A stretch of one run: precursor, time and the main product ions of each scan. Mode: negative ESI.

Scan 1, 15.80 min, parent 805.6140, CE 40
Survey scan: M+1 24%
59.0141 24
78.9592 100
87.0911 20
106.8665 19
255.2338 54
256.2374 34
302.2976 71
309.7100 23
517.7992 22
644.5073 36
731.5743 43

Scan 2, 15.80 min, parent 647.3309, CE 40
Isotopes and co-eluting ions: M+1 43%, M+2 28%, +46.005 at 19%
73.0778 17
78.9594 25
91.9286 15
152.9966 19
156.8867 18
160.0095 18
255.2318 31
302.2871 23
327.2867 21
647.3314 100

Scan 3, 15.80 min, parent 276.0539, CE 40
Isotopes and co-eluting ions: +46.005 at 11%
95.8896 27
129.9149 31
130.0175 90
131.0141 100
143.1745 27
144.0339 40
145.0306 49
158.0350 27
232.0494 44
276.0558 52

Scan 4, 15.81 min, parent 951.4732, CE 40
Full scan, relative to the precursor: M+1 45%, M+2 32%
66.9754 37
78.9593 86
106.0622 29
147.1023 29
162.8435 28
207.0841 30
261.2721 28
283.2645 65
302.2653 54
302.3073 100
320.8101 35
842.4866 36

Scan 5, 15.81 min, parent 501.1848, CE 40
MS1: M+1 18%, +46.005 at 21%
114.0681 27
221.9700 32
409.7764 30
474.6643 31
501.1818 100

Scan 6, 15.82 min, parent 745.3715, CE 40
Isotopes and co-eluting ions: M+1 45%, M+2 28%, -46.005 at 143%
69.9117 16
78.0699 17
78.9592 21
141.8714 20
214.8920 20
302.2771 69
501.0921 69
507.7520 21
685.3519 100

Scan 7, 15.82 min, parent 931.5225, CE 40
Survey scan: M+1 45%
78.9590 86
115.9205 35
241.0107 34
283.2634 34
302.2839 100
435.1153 27
931.5194 52

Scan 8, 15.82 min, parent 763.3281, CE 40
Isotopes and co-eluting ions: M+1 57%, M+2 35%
136.1264 9
274.8821 100
302.2844 39
302.3189 10
303.2372 13
479.4938 11
501.0940 41
519.1039 29
694.2154 11
739.7492 9

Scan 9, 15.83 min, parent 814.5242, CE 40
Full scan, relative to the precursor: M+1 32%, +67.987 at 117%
56.9648 27
66.9109 25
78.9593 83
105.0793 26
114.9163 32
283.2643 67
302.2935 100
388.7637 31
549.2859 33
596.7911 34
814.5247 68

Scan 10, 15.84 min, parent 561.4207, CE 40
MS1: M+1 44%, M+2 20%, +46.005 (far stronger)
66.8007 10
73.0804 11
101.1468 12
134.2600 11
239.6057 9
302.3024 41
334.6252 9
561.4205 100

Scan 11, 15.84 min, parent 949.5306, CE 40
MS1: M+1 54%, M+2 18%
78.9593 100
152.9962 53
171.8432 46
401.1216 39
843.9325 45

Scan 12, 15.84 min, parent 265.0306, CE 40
58.0169 11
96.9603 33
131.0138 33
133.0097 100
216.1205 12
221.0237 38
265.0301 31

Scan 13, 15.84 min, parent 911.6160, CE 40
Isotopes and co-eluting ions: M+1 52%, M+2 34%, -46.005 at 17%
93.8930 74
101.9253 86
235.8249 94
250.2489 84
370.6882 91
607.3812 100

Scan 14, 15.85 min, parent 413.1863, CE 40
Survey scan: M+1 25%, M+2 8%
154.9480 21
168.9636 100
186.9743 8
302.2909 7
381.1602 6
413.1867 12

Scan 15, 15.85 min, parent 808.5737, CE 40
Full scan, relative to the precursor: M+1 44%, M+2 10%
78.9594 46
125.0012 18
139.0072 8
144.9821 8
152.9966 17
255.2340 100
302.2981 12
373.2064 7
418.1024 8
419.2572 20
427.1962 8
666.5219 8
673.4800 24

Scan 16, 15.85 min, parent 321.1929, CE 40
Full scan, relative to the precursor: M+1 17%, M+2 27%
76.9703 49
94.9807 9
121.0786 5
134.9939 5
150.9893 10
152.9689 5
302.2838 17
303.1824 45
305.1597 6
321.1925 100

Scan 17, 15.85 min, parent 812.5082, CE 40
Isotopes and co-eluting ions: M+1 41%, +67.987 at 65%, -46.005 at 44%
78.9594 100
152.9968 28
283.2649 95
302.2847 92
812.5031 93

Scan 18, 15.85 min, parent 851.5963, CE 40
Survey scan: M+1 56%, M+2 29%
115.1020 12
121.0849 13
363.1483 25
437.1658 16
591.3386 24
607.3710 100
851.5836 53

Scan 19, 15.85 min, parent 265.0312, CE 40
51.9863 10
96.9605 22
103.0541 10
133.0092 100
148.9495 10
172.9740 12
221.0233 23
229.1110 12
233.9076 10
247.0173 11
265.0294 30

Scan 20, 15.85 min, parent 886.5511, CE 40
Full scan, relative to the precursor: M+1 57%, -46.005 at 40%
63.0119 39
78.9593 65
104.0041 43
130.1416 40
302.2750 100
302.3145 83
812.5070 78

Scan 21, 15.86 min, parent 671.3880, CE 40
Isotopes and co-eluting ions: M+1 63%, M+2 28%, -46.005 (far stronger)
78.9591 100
160.8898 31
274.9331 36
320.6772 31
363.1487 37
381.1591 77
625.3768 48

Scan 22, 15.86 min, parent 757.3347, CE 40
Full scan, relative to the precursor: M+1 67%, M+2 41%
115.9212 100
130.9444 28
302.2628 12
302.2991 39
559.7277 10

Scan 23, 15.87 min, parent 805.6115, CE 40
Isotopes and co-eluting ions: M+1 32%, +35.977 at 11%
78.9593 100
115.0710 12
125.0009 14
255.2336 18
256.2376 20
375.3438 13
574.9787 12
644.4944 34
718.9976 12

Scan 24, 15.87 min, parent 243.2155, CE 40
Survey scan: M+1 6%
53.9180 8
106.9182 7
109.9727 7
141.9291 18
142.9257 41
227.1836 10
243.2156 100

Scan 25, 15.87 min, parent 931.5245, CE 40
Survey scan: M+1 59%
78.9592 89
115.9207 45
128.1637 29
152.9967 49
192.8372 29
221.7921 32
253.7568 34
302.2847 100
931.5117 98

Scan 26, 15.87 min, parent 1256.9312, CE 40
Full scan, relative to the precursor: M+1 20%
96.0315 17
118.9929 26
184.9849 100
190.9226 19
302.2983 71
350.9700 36
810.7988 20
821.6848 20
1111.1851 22

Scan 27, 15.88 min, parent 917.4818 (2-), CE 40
126.0562 6
134.6181 2
142.0519 2
154.0514 7
283.2667 4
290.0887 23
411.1317 3
581.1884 4
843.5533 3
917.4809 100
1015.2788 2
1456.2345 3
1544.8827 14
1545.8690 11

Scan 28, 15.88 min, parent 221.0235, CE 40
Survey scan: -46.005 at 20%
63.5599 2
89.0023 8
93.3216 2
97.5872 2
221.0240 100

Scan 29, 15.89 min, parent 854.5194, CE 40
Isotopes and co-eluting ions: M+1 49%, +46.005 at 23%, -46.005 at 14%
78.9593 91
243.8278 31
283.2660 71
302.2954 100
423.0839 29

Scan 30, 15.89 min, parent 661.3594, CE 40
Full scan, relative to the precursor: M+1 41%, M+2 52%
114.0970 60
194.0064 62
250.0237 60
302.2817 100
380.9969 56
541.1531 67
658.2387 78

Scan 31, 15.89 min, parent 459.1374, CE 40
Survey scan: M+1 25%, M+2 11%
102.0740 18
156.1395 19
207.9749 22
214.9155 39
240.8146 20
423.1160 30
459.1377 100

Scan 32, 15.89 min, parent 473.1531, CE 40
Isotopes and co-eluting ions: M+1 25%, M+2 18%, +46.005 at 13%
59.0482 7
71.9451 7
228.9315 17
270.9249 11
302.2822 23
423.1161 18
455.1434 11
457.1231 8
473.1532 100

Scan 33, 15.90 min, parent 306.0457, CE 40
130.0173 29
174.0251 100
175.0215 57
288.0364 62
302.2748 90
302.3140 72

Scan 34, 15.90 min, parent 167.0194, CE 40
73.0589 16
99.1216 20
113.1439 18
134.9933 21
147.0251 100
153.0035 24

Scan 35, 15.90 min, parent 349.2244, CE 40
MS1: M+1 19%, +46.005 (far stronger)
50.0359 9
272.8562 9
302.2935 27
317.1971 18
349.2235 100

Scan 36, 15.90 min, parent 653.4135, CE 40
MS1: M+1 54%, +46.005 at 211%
54.0789 20
76.9149 19
409.1949 100
596.2948 25
653.4164 57

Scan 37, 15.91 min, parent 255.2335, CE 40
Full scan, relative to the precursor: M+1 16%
255.1505 1
255.2337 100
255.2991 2

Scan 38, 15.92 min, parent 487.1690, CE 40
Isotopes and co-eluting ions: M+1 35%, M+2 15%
228.9308 15
242.9461 19
302.2774 19
302.3120 11
423.1160 12
455.1401 18
470.4659 10
487.1708 100

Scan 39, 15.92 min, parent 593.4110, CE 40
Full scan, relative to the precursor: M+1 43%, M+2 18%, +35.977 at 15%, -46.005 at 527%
50.5021 74
54.2561 74
74.8047 76
76.0840 100
125.3306 88
199.1453 83
207.4176 83

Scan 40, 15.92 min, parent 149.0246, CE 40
149.0092 100

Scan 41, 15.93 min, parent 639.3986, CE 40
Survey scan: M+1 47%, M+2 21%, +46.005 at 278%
224.9713 5
363.1491 35
379.1447 4
395.1755 100
395.2348 4
639.3976 32

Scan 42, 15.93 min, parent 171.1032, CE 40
140.9003 14
171.1036 100

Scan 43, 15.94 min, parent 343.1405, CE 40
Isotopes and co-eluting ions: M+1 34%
99.9265 45
115.9204 23
155.8701 18
173.9457 21
177.9041 62
178.9115 29
324.1142 23
328.1151 19
343.1399 100

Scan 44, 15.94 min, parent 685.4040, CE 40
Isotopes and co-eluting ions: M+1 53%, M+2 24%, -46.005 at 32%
210.9559 7
363.1498 37
365.1289 10
381.1599 100
423.1133 5
441.1250 5
609.3448 4
625.3811 49

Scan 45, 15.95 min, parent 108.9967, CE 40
60.9753 5
76.9703 100
90.9860 6
94.9809 27
108.9966 30

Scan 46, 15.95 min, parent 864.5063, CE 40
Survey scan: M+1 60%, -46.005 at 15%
78.9593 10
115.9210 100
130.9445 48
144.1331 5
283.2650 9
713.4336 5

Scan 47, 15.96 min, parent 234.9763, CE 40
59.0141 100
148.9396 5
207.9540 4

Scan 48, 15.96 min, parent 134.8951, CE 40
99.9260 6
104.9469 1
120.9775 2
134.8951 100

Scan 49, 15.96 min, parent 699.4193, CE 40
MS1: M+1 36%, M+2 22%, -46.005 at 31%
59.0298 34
78.9596 52
83.8867 34
141.9043 34
395.1742 100
423.1153 58
455.1419 67
590.0528 53
639.3967 49
675.6699 37

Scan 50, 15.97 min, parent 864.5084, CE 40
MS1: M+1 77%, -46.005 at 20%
78.9595 6
115.9211 100
116.9294 4
130.9446 38
218.9169 5
234.8458 4
302.2710 7
302.3124 10
321.3637 4
479.9594 5

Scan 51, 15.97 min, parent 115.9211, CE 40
99.9261 40
115.9210 100

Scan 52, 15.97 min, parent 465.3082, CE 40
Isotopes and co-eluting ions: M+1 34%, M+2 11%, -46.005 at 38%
59.0140 100
101.3022 20
145.7144 21
199.7498 24
242.1241 25
302.3092 47
440.5642 22

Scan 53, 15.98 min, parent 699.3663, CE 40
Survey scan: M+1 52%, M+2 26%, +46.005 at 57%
78.9592 8
96.1279 7
281.2490 12
353.3861 8
363.1472 11
395.1745 23
455.1390 21
485.8767 10
639.3995 13
699.3630 100

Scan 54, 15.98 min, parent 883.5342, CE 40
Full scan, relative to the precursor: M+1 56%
78.9593 100
152.9968 40
217.0821 22
281.2502 36
283.2655 27
302.2719 34
302.3126 48
389.1975 21
417.9084 24
864.9731 23
883.5291 70

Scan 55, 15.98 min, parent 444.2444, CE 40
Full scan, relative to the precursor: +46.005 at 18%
55.9617 16
170.1154 13
217.9634 15
302.2634 31
302.3062 67
444.2415 100

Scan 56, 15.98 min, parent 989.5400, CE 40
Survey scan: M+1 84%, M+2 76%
129.9197 12
151.9624 9
273.2337 11
418.3768 11
470.2388 11
501.0944 100
513.1239 10
696.1234 11
727.3066 31
745.3100 26
941.9393 11

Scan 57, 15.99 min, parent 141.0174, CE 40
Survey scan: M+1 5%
59.0141 100
76.0477 16

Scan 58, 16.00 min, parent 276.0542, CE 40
89.9360 23
130.0178 61
131.0140 100
144.0337 43
145.0298 26
147.9057 28
202.9907 24
232.0492 41
276.0553 62

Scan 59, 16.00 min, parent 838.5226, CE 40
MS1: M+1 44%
78.9592 100
177.2023 31
209.1987 41
255.2357 39
283.2655 82
302.2927 65
354.1740 31
764.5195 46
838.5240 42

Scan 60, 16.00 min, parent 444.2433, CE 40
80.9397 23
86.9163 21
149.1351 27
444.2440 100

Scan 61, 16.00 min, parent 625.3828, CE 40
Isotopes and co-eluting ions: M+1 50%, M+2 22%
210.9561 6
363.1497 35
365.1288 9
381.1602 100
625.3826 24

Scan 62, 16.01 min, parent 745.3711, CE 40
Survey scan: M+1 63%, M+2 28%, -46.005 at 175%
78.9595 77
130.9583 25
152.9961 44
281.2492 78
282.2520 42
501.0923 60
685.3455 100

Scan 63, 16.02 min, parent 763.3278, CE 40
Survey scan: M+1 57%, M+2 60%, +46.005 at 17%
68.0047 11
274.8820 100
302.3041 45
418.1614 13
501.0908 35
519.1028 25

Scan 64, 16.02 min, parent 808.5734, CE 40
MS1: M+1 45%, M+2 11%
71.0138 5
78.0228 4
78.9593 48
125.0012 19
152.9963 10
200.2515 4
255.2339 100
302.3000 15
419.2557 23
673.4784 22
702.5037 4
732.5492 5

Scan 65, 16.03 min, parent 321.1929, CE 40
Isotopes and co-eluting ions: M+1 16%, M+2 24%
76.9703 45
90.0115 4
94.9810 8
150.9888 8
152.9686 5
193.8570 4
287.1519 5
302.3050 8
303.1823 44
305.1621 8
321.1927 100

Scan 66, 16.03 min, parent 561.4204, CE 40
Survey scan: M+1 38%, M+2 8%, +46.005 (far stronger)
80.9790 7
154.9250 8
158.0889 8
183.9587 7
247.9490 8
302.2934 32
561.4208 100

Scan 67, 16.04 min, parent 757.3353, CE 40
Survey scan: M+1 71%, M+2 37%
61.0061 11
112.0555 11
115.9209 100
130.9446 41

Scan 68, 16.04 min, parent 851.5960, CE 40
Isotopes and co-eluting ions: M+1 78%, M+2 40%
68.9681 8
188.0711 8
302.3015 28
363.1490 19
437.1667 12
591.3416 22
605.4068 9
607.3709 100
781.2873 8
851.5923 50

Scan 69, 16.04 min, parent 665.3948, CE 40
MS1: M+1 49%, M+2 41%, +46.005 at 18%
61.4888 90
80.8555 90
87.9269 89
99.4409 98
115.8016 100
150.4115 88
207.4758 95
377.7213 96

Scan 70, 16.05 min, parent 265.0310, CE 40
96.9605 32
116.9478 14
131.0142 22
133.0095 100
156.1122 14
221.0243 27
265.0338 32

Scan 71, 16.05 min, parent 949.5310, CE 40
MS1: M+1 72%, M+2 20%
78.9595 100
129.9234 38
152.9966 47
241.0119 42
244.0303 35
302.2706 48
302.3033 87
347.7486 38
460.9730 37
511.8488 41
680.7048 42
778.2706 41

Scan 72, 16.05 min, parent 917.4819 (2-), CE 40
126.0562 7
138.0564 3
142.0514 5
150.0568 2
154.0511 5
283.2664 5
290.0885 33
291.0930 3
843.5542 3
917.4815 100
1253.7731 2
1544.8704 18
1545.8708 17
1546.8632 7

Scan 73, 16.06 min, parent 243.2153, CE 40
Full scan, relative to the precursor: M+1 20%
86.0277 6
141.9282 10
142.9251 14
219.7965 6
243.2155 100

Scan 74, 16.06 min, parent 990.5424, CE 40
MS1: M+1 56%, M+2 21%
302.2761 31
302.3094 53
501.0928 78
502.0952 100
735.2460 29
746.3218 34
939.7023 30

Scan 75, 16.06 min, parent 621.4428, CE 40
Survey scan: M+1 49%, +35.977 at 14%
53.4049 23
57.1588 20
152.7541 19
302.2929 100
374.0840 22

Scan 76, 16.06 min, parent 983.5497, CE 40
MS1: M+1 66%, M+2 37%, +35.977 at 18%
115.9210 100
130.9444 30
302.2758 11
302.3067 13

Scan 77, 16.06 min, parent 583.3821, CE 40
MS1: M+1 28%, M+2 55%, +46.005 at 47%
63.0867 96
66.0306 75
89.0400 95
149.1527 89
317.2698 100

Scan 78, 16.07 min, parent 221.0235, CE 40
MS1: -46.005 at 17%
53.9162 2
89.0024 11
112.8416 3
221.0239 100

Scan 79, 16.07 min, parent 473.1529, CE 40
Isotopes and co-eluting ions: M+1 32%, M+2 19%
63.9600 6
195.2220 7
228.9303 17
249.1270 8
270.9227 13
280.9505 7
302.2752 16
382.8057 7
423.1159 10
441.1270 9
455.1409 15
457.1134 8
459.1332 9
473.1541 100

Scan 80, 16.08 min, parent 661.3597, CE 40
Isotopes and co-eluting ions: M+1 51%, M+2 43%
123.0860 93
137.0156 96
302.3075 100
401.3300 91

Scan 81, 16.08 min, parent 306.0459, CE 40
174.0247 25
175.0207 28
280.9541 18
288.0359 50
302.2921 100

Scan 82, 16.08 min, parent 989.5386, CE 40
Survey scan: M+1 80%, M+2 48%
76.0042 8
164.1905 9
191.9367 8
326.9734 8
346.8532 8
501.0935 100
727.3000 21
745.3098 23
865.3304 10

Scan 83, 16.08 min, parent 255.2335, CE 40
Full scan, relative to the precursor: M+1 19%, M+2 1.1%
255.1698 1
255.2337 100
255.3164 1

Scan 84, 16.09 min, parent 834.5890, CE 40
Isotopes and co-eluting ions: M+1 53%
78.9593 88
96.9697 9
125.0013 31
152.9962 38
179.0114 7
255.2337 83
281.2491 100
283.2651 57
419.2569 41
437.2660 8
445.2723 8
673.4826 7
699.4985 41
747.4946 16

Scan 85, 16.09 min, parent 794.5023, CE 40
59.0141 21
78.9593 19
129.9223 4
255.2336 100
255.2646 5
256.2374 45
257.2393 15
281.2496 32
283.2657 4
297.2206 6
341.2122 8
719.5414 8
720.5467 25
744.5560 16

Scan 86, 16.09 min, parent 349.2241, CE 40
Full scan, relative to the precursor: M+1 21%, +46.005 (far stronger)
121.0327 8
236.0685 8
262.8296 7
302.2924 32
310.3219 8
317.1983 11
349.2243 100

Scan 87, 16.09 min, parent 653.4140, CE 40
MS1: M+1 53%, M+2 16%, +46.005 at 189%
51.9433 12
142.1333 15
179.8241 15
272.0262 14
302.2791 44
302.3200 21
355.0732 15
409.1911 100
653.4134 23

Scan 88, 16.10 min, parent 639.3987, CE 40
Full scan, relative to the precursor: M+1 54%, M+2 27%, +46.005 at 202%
224.9722 5
302.2934 7
363.1498 34
379.1446 5
395.1756 100
639.3986 30

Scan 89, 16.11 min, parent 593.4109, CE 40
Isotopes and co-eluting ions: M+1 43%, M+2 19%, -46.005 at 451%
67.0179 35
112.9974 39
113.9415 33
269.2198 40
290.2344 38
302.2809 100
461.9337 37

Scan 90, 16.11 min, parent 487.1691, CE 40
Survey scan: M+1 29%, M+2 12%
98.0870 6
228.9306 8
242.9454 11
284.9412 7
302.2987 29
329.8733 7
423.1164 10
455.1407 21
473.1537 8
487.1688 100

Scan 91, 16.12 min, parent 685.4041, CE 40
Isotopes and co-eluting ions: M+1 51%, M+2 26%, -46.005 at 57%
210.9563 6
363.1494 36
365.1294 9
381.1022 4
381.1600 100
423.1191 5
441.1265 5
625.3821 49

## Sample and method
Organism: Mus musculus
Acquired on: Thermo Q Exactive HF hybrid Orbitrap
Material: anterior cingulate cortex
Strain: FVB129 (wild-type control for FMR1)
Genotype: wild type
Sample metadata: sample source: Anterior Cingulate Cortex; treatment: WT; chromatography: Reversed phase; Thermo Hypersil GOLD aQ (100 x 2.1mm,1.9um)
Study: Metabolic analysis of Anterior Cingulate Cortex in two Autism Spectrum Disorder mouse models
Repository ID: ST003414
